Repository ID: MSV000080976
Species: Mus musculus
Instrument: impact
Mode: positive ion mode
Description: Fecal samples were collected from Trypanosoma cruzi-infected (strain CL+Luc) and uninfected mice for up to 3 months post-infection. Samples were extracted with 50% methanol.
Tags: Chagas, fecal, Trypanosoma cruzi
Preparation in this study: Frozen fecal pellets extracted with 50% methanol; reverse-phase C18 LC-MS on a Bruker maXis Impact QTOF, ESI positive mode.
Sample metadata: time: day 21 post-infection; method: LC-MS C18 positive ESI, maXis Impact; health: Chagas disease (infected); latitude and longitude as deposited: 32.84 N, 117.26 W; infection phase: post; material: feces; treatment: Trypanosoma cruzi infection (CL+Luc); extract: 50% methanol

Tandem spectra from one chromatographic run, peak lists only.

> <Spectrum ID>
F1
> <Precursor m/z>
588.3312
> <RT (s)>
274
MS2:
(469.256,0.07)
(468.250,0.08)
(467.239,0.06)
(466.236,0.11)
(344.174,0.49)
(343.168,1.00)
(227.180,0.05)
(199.184,0.12)
(120.085,0.12)
(86.101,0.07)

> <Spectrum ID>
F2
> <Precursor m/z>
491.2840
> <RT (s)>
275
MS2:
(491.284,1.00)
(489.315,0.03)
(421.273,0.02)
(420.267,0.18)
(419.263,0.70)
(369.198,0.06)
(351.187,0.06)

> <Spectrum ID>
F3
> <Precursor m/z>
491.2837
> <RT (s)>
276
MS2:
(491.284,1.00)
(420.267,0.20)
(419.263,0.82)
(369.197,0.06)
(351.186,0.04)

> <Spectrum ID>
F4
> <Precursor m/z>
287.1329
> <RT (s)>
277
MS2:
(271.126,0.11)
(254.005,0.07)
(218.004,0.31)
(199.993,1.00)
(181.983,0.81)
(163.973,0.33)
(162.117,0.37)
(144.106,0.21)
(105.074,0.10)
(85.033,0.53)

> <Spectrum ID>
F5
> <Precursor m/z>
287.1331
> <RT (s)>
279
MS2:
(235.992,0.12)
(218.003,0.29)
(203.104,0.15)
(199.995,1.00)
(181.983,0.78)
(163.973,0.27)
(162.117,0.29)
(144.108,0.12)
(105.076,0.11)
(85.033,0.50)

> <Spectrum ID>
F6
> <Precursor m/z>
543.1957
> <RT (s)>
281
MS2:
(543.196,0.82)
(527.199,0.39)
(525.183,0.33)
(463.237,0.33)
(460.308,0.43)
(446.233,0.39)
(445.228,1.00)
(443.311,0.28)
(431.239,0.32)
(427.218,0.46)

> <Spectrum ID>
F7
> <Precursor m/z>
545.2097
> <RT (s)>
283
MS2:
(545.213,0.62)
(543.198,0.32)
(528.207,0.27)
(527.203,1.00)
(509.191,0.26)
(447.245,0.60)
(445.230,0.35)
(429.234,0.51)
(411.224,0.49)
(355.265,0.68)

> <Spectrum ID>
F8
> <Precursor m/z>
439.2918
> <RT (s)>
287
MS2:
(439.288,0.28)
(379.212,0.12)
(278.188,0.14)
(277.183,0.65)
(249.189,0.22)
(163.079,0.12)
(131.074,1.00)
(123.048,0.73)
(103.079,0.22)
(85.032,0.36)

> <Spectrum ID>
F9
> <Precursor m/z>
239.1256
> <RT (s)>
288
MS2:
(209.072,0.28)
(203.117,0.51)
(191.063,0.26)
(174.095,1.00)
(154.080,0.77)
(151.032,0.20)
(134.064,0.52)
(133.021,0.36)
(125.058,0.21)
(115.009,0.15)

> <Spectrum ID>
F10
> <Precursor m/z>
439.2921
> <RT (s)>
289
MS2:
(439.293,0.28)
(278.188,0.14)
(277.183,0.67)
(249.188,0.16)
(163.079,0.15)
(144.105,0.17)
(131.074,0.82)
(123.048,1.00)
(103.079,0.19)
(85.033,0.50)

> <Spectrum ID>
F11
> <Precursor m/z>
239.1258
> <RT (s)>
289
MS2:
(209.074,0.35)
(203.117,0.32)
(191.062,0.36)
(174.095,1.00)
(154.080,0.92)
(151.033,0.27)
(134.064,0.35)
(133.021,0.43)
(125.057,0.17)
(115.011,0.20)

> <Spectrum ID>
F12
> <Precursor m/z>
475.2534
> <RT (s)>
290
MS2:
(475.253,0.93)
(473.329,0.08)
(405.217,0.23)
(404.238,0.24)
(403.233,1.00)
(369.195,0.11)
(357.282,0.11)
(351.186,0.10)
(347.175,0.10)
(331.213,0.40)

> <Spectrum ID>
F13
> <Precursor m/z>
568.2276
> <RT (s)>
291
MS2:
(546.215,0.15)
(545.211,0.49)
(528.203,0.31)
(527.200,1.00)
(509.188,0.20)
(465.255,0.20)
(447.243,0.46)
(429.234,0.45)
(412.226,0.15)
(411.222,0.44)

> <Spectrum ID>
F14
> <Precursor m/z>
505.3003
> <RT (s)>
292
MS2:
(505.300,1.00)
(503.295,0.02)
(435.285,0.02)
(434.283,0.16)
(433.279,0.67)
(373.277,0.02)
(355.265,0.10)

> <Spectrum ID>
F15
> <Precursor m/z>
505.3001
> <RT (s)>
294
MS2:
(505.300,1.00)
(503.296,0.02)
(435.282,0.02)
(434.282,0.15)
(433.279,0.66)
(355.267,0.06)

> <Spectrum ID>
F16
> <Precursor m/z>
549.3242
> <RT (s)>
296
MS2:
(549.325,1.00)
(547.359,0.06)
(479.310,0.02)
(478.309,0.11)
(477.305,0.36)
(455.314,0.03)
(430.308,0.02)
(399.329,0.02)
(381.319,0.04)
(355.264,0.02)

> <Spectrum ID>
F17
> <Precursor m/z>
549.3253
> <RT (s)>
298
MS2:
(549.326,1.00)
(547.360,0.10)
(546.346,0.02)
(491.323,0.02)
(478.308,0.08)
(477.304,0.31)
(455.316,0.03)
(445.205,0.02)
(427.196,0.02)
(355.261,0.02)

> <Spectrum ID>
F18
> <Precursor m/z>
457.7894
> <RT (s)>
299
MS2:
(455.269,0.04)
(447.244,0.06)
(431.267,0.05)
(390.256,0.06)
(389.253,1.00)
(355.264,0.11)
(149.100,0.15)
(147.120,0.04)
(131.074,0.04)
(107.090,0.04)

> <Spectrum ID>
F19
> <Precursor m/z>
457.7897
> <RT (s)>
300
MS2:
(455.261,0.05)
(447.243,0.11)
(431.264,0.06)
(390.256,0.11)
(389.253,1.00)
(355.265,0.14)
(189.131,0.04)
(149.101,0.19)
(147.120,0.05)
(131.076,0.05)

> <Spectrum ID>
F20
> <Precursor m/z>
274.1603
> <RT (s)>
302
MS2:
(233.135,0.32)
(224.129,1.00)
(215.122,0.63)
(206.118,0.43)
(159.120,0.23)
(145.105,0.27)
(143.088,0.19)
(133.105,0.19)
(107.089,0.19)
(105.074,0.28)

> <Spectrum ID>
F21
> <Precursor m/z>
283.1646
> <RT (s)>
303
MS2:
(271.125,0.19)
(269.111,0.18)
(233.133,0.39)
(224.129,1.00)
(215.123,0.75)
(206.117,0.47)
(200.117,0.22)
(197.112,0.17)
(159.121,0.27)
(145.105,0.17)

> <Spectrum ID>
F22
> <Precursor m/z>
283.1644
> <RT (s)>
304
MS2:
(233.134,0.32)
(224.128,1.00)
(215.123,0.65)
(206.117,0.34)
(200.118,0.15)
(197.111,0.14)
(196.113,0.14)
(187.110,0.17)
(159.120,0.20)
(105.074,0.16)

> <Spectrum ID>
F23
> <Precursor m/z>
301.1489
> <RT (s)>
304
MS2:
(243.153,0.16)
(218.003,0.32)
(199.993,1.00)
(181.984,0.73)
(163.972,0.32)
(162.117,0.38)
(144.107,0.17)
(107.090,0.09)
(105.074,0.10)
(85.033,0.57)

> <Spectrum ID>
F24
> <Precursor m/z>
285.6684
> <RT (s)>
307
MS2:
(233.133,0.28)
(224.128,1.00)
(215.123,0.66)
(206.118,0.34)
(203.106,0.12)
(200.118,0.12)
(196.100,0.12)
(161.137,0.12)
(159.120,0.17)
(95.090,0.12)

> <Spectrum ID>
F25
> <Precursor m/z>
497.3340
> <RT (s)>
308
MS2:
(495.296,0.12)
(466.257,0.09)
(462.268,0.08)
(447.242,0.10)
(355.267,0.08)
(189.129,0.15)
(149.100,0.25)
(132.078,0.09)
(131.075,1.00)
(103.080,0.17)

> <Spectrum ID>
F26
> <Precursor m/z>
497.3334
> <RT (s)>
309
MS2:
(465.255,0.07)
(448.249,0.07)
(447.241,0.08)
(189.131,0.16)
(159.121,0.06)
(149.100,0.25)
(133.104,0.07)
(131.074,1.00)
(109.105,0.07)
(103.080,0.23)

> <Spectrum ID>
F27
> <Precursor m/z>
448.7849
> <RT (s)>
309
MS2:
(447.244,1.00)
(446.266,0.16)
(445.230,0.16)
(429.234,0.27)
(411.223,0.12)
(356.271,0.11)
(355.264,0.40)
(159.121,0.19)
(140.110,0.17)
(124.080,0.19)

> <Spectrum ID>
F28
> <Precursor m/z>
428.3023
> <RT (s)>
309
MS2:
(428.303,1.00)
(355.266,0.22)
(249.188,0.39)
(231.179,0.15)
(213.168,0.19)
(147.121,0.18)
(144.105,0.17)
(137.100,0.15)
(121.106,0.25)
(85.033,0.44)

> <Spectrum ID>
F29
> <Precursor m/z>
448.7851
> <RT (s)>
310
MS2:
(447.243,1.00)
(446.268,0.22)
(445.227,0.16)
(429.233,0.36)
(356.269,0.13)
(355.264,0.41)
(253.196,0.21)
(159.121,0.16)
(140.111,0.34)
(124.079,0.44)

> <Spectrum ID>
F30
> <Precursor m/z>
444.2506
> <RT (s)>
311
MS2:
(444.252,0.22)
(355.268,0.11)
(253.195,0.12)
(251.178,0.65)
(207.153,0.22)
(140.111,0.29)
(139.098,0.10)
(138.095,1.00)
(124.080,0.33)
(122.063,0.18)

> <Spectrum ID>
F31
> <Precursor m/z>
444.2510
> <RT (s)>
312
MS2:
(444.253,0.15)
(355.267,0.12)
(279.174,0.10)
(253.196,0.09)
(251.179,0.45)
(207.153,0.14)
(140.110,0.28)
(138.096,1.00)
(124.080,0.22)
(122.064,0.19)

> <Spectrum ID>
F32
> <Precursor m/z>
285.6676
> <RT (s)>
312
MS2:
(233.133,0.32)
(224.129,1.00)
(215.123,0.62)
(206.118,0.33)
(200.118,0.16)
(196.099,0.11)
(159.121,0.19)
(145.105,0.10)
(133.106,0.10)
(105.074,0.11)

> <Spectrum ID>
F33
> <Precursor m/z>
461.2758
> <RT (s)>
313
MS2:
(461.275,0.93)
(447.248,0.08)
(393.241,0.06)
(390.258,0.23)
(389.253,1.00)
(353.204,0.22)
(337.181,0.14)
(335.194,0.25)
(274.145,0.09)
(149.101,0.08)

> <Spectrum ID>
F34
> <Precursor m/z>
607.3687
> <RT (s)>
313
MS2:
(607.367,1.00)
(605.389,0.01)
(583.220,0.01)
(569.244,0.01)
(565.217,0.02)
(536.349,0.06)
(535.347,0.22)
(486.266,0.01)
(485.261,0.05)
(467.248,0.02)

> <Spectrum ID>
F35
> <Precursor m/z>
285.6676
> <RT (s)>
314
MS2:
(269.110,0.10)
(233.133,0.33)
(224.129,1.00)
(223.119,0.11)
(215.123,0.60)
(206.118,0.38)
(200.116,0.14)
(196.097,0.12)
(159.120,0.21)
(145.105,0.13)

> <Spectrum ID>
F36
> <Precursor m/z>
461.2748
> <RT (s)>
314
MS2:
(461.274,0.88)
(390.256,0.28)
(389.254,1.00)
(353.202,0.30)
(337.230,0.10)
(337.180,0.07)
(336.196,0.12)
(335.193,0.30)
(305.215,0.13)
(123.048,0.09)

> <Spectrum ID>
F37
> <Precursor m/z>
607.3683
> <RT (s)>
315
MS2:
(607.368,1.00)
(605.350,0.01)
(583.224,0.01)
(565.217,0.01)
(536.350,0.04)
(535.346,0.18)
(487.273,0.01)
(486.257,0.01)
(485.260,0.04)
(467.249,0.01)

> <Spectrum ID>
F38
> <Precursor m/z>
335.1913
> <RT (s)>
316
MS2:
(335.191,1.00)
(333.175,0.08)
(317.183,0.26)
(153.071,0.05)
(147.000,0.07)
(145.104,0.05)
(133.104,0.05)
(131.089,0.06)
(123.047,0.05)
(121.070,0.05)

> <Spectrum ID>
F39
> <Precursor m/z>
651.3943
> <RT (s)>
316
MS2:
(651.394,1.00)
(649.358,0.01)
(649.308,0.01)
(580.377,0.05)
(579.372,0.13)
(373.275,0.01)
(355.264,0.01)
(279.236,0.01)
(266.108,0.01)
(126.026,0.01)

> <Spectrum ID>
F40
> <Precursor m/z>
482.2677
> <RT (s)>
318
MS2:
(354.206,0.14)
(353.202,0.80)
(336.195,0.17)
(335.192,1.00)
(318.186,0.04)
(317.183,0.18)
(289.194,0.11)
(188.146,0.04)
(176.111,0.13)
(158.101,0.04)

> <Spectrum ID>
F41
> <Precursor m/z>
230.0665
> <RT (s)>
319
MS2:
(230.067,1.00)
(215.043,0.27)
(197.085,0.05)
(189.040,0.43)
(172.123,0.05)
(161.046,0.39)
(155.055,0.06)
(146.070,0.05)
(145.070,0.20)
(128.066,0.39)

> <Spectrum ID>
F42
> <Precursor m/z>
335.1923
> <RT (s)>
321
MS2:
(335.193,1.00)
(333.208,0.07)
(317.182,0.10)
(277.115,0.06)
(227.148,0.06)
(203.111,0.05)
(191.110,0.04)
(165.092,0.06)
(119.090,0.05)
(97.972,0.04)

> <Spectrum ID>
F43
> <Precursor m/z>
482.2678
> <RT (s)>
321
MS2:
(354.206,0.14)
(353.203,0.77)
(336.196,0.18)
(335.193,1.00)
(318.189,0.03)
(317.182,0.18)
(289.194,0.06)
(176.110,0.06)

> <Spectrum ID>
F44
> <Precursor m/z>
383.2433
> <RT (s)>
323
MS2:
(383.243,1.00)
(367.335,0.15)
(363.305,0.24)
(350.308,0.29)
(347.280,0.07)
(346.277,0.27)
(292.230,0.09)
(275.205,0.14)
(163.080,0.17)
(151.079,0.21)

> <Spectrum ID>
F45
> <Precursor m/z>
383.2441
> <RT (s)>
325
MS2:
(383.244,1.00)
(367.336,0.14)
(363.305,0.20)
(350.308,0.31)
(346.277,0.26)
(275.203,0.09)
(163.079,0.16)
(151.079,0.20)
(135.085,0.07)
(72.086,0.08)

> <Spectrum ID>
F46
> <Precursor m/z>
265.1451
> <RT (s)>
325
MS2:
(233.134,0.37)
(224.129,1.00)
(215.124,0.30)
(206.118,0.26)
(183.090,0.16)
(170.082,0.30)
(169.076,0.18)
(147.120,0.18)
(119.089,0.16)
(105.075,0.16)

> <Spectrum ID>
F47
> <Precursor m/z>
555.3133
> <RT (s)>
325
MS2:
(555.313,1.00)
(455.316,0.12)
(333.210,0.21)
(274.114,0.07)
(189.168,0.07)
(144.106,0.12)
(133.105,0.06)
(131.075,0.16)
(130.091,0.14)
(85.033,0.18)

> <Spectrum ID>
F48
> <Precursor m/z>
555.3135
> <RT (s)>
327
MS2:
(555.313,1.00)
(456.318,0.09)
(455.314,0.23)
(333.209,0.23)
(203.183,0.07)
(144.107,0.15)
(131.075,0.46)
(130.091,0.10)
(103.080,0.08)
(85.033,0.19)

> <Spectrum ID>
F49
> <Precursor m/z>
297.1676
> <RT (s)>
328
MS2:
(249.103,0.07)
(232.137,0.15)
(209.075,0.10)
(203.116,0.38)
(191.063,0.08)
(174.094,0.29)
(154.079,0.25)
(137.063,0.08)
(133.054,0.08)
(123.048,1.00)

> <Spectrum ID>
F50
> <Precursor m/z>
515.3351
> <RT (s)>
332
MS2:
(515.335,1.00)
(513.319,0.12)
(467.269,0.19)
(465.256,0.10)
(450.263,0.05)
(449.260,0.28)
(447.294,0.16)
(431.248,0.15)
(413.237,0.08)
(195.103,0.07)

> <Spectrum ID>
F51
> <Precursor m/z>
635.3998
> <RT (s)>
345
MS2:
(635.399,1.00)
(565.386,0.01)
(564.382,0.07)
(563.379,0.19)

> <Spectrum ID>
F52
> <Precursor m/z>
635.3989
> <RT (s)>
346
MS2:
(635.399,1.00)
(565.385,0.01)
(564.381,0.06)
(563.378,0.20)

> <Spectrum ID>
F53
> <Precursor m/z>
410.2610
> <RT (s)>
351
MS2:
(401.254,0.22)
(357.280,0.23)
(356.269,0.23)
(355.266,0.73)
(337.257,0.28)
(310.266,0.22)
(309.260,1.00)
(215.183,0.30)
(147.120,0.21)
(145.105,0.41)

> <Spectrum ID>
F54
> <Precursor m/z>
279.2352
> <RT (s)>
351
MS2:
(233.135,0.50)
(225.135,0.56)
(224.129,1.00)
(215.123,0.48)
(170.082,0.34)
(169.075,0.31)
(147.120,0.38)
(107.090,0.40)
(95.090,0.39)
(93.074,0.32)

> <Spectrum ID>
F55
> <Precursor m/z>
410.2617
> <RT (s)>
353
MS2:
(373.274,0.26)
(355.267,1.00)
(337.255,0.38)
(309.259,0.67)
(199.150,0.26)
(161.135,0.29)
(149.137,0.24)
(147.121,0.34)
(145.104,0.57)
(133.104,0.29)

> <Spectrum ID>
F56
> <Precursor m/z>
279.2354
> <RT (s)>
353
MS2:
(271.124,0.29)
(233.134,0.45)
(225.137,0.29)
(224.129,1.00)
(220.152,0.34)
(215.123,0.45)
(147.121,0.44)
(109.105,0.34)
(107.089,0.42)
(105.074,0.36)

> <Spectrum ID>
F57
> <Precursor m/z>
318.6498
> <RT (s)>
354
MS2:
(300.042,0.17)
(282.031,1.00)
(264.022,0.35)
(256.054,0.30)
(246.011,0.14)
(238.043,0.29)
(222.010,0.18)
(220.031,0.18)
(133.106,0.15)
(107.090,0.18)

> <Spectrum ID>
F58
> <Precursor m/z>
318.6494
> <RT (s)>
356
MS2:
(300.042,0.18)
(283.037,0.15)
(282.032,1.00)
(264.021,0.35)
(256.053,0.28)
(246.010,0.14)
(238.041,0.25)
(222.011,0.29)
(220.032,0.15)
(204.001,0.15)

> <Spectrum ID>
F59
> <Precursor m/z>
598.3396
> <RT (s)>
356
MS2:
(462.269,0.29)
(356.270,0.22)
(355.266,0.64)
(337.257,0.19)
(209.067,0.12)
(208.064,0.86)
(190.053,0.64)
(163.063,0.11)
(162.059,1.00)
(146.064,0.32)

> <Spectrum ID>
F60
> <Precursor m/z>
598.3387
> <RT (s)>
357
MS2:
(462.270,0.19)
(356.269,0.19)
(355.266,0.60)
(337.256,0.11)
(209.068,0.08)
(208.064,0.84)
(190.054,0.55)
(163.061,0.10)
(162.059,1.00)
(146.064,0.21)
